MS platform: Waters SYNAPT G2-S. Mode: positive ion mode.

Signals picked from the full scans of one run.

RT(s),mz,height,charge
9,696.6463,5.7e2,-
9,832.6857,4.8e2,-
10,128.1186,6.3e2,-
13,193.1452,7.9e2,-
13,551.6304,5.9e2,-
13,191.1285,5.2e2,-
13,189.1130,5.1e2,-
13,401.3414,5.0e2,-
15,156.1135,5.7e2,-
19,272.8787,3.8e3,-
19,182.9617,2.5e3,-
19,138.9722,1.8e3,-
20,113.9638,2.4e4,-
20,137.9643,1.2e4,-
20,226.8723,1.1e4,-
20,307.0960,9.9e3,-
20,225.8653,9.1e3,-
20,254.8680,9.1e3,-
20,441.8009,8.0e3,1
20,72.9373,7.1e3,-
20,399.1221,6.8e3,-
20,180.8680,6.6e3,-
20,246.8619,5.8e3,-
20,93.9744,4.9e3,-
20,398.8426,4.9e3,-
20,109.9695,4.7e3,-
20,267.8989,3.9e3,-
20,383.1273,3.7e3,-
20,427.1169,3.5e3,-
20,112.9669,3.5e3,-
20,96.9379,3.3e3,-
20,255.8689,3.1e3,-
20,125.9643,3.0e3,-
20,426.8379,2.8e3,-
22,615.4532,2.3e4,2
22,637.4665,2.2e4,2
22,593.4404,2.1e4,2
22,659.4796,2.0e4,2
22,549.4136,1.7e4,2
22,703.5054,1.3e4,2
22,579.4251,1.2e4,2
22,601.4384,1.1e4,2
22,645.4643,1.1e4,2
22,623.4513,1.0e4,2
22,667.4771,9.8e3,2
22,565.3529,9.7e3,2
22,725.5184,9.6e3,2
22,230.8899,9.6e3,-
22,557.4117,8.5e3,2
22,609.3802,8.2e3,2
22,689.4903,8.1e3,2
22,876.5284,8.1e3,1
22,543.3386,7.9e3,2
22,587.3647,7.8e3,2
22,521.3267,7.5e3,2
22,97.9691,7.1e3,-
22,628.9535,7.0e3,2
22,535.3990,6.8e3,2
22,535.3328,6.7e3,2
22,98.9616,6.4e3,-
22,788.6080,6.3e3,1
22,557.3453,6.0e3,2
22,700.5557,5.8e3,-
22,766.5287,5.8e3,1
22,639.3975,5.7e3,2
22,820.4974,5.7e3,1
22,711.5041,5.6e3,2
22,505.3873,5.6e3,2
22,631.3909,5.5e3,2
22,177.1122,5.2e3,-
22,684.5607,4.9e3,-
22,551.3448,4.7e3,2
22,832.6331,4.6e3,-
22,122.9643,4.6e3,-
22,601.3721,4.6e3,2
22,564.3577,4.5e3,-
22,240.8880,4.5e3,-
22,672.9799,4.5e3,2
22,573.3577,4.4e3,2
22,491.3063,4.4e3,2
22,459.2790,4.3e3,-
22,696.4361,4.3e3,-
22,730.5664,4.3e3,-
22,520.3322,4.2e3,-
22,503.3062,4.2e3,-
22,483.3750,4.1e3,-
22,623.3848,3.9e3,-
22,502.3734,3.9e3,-
22,415.2537,3.9e3,-
22,139.9880,3.9e3,-
22,482.8597,3.9e3,2
22,828.6022,3.8e3,-
22,89.0599,3.7e3,-
22,636.9523,3.6e3,-
22,614.9393,3.6e3,-
22,229.8929,3.6e3,-
22,186.9005,3.5e3,-
22,452.8496,3.5e3,2
22,499.3128,3.5e3,-
22,733.5169,3.5e3,2
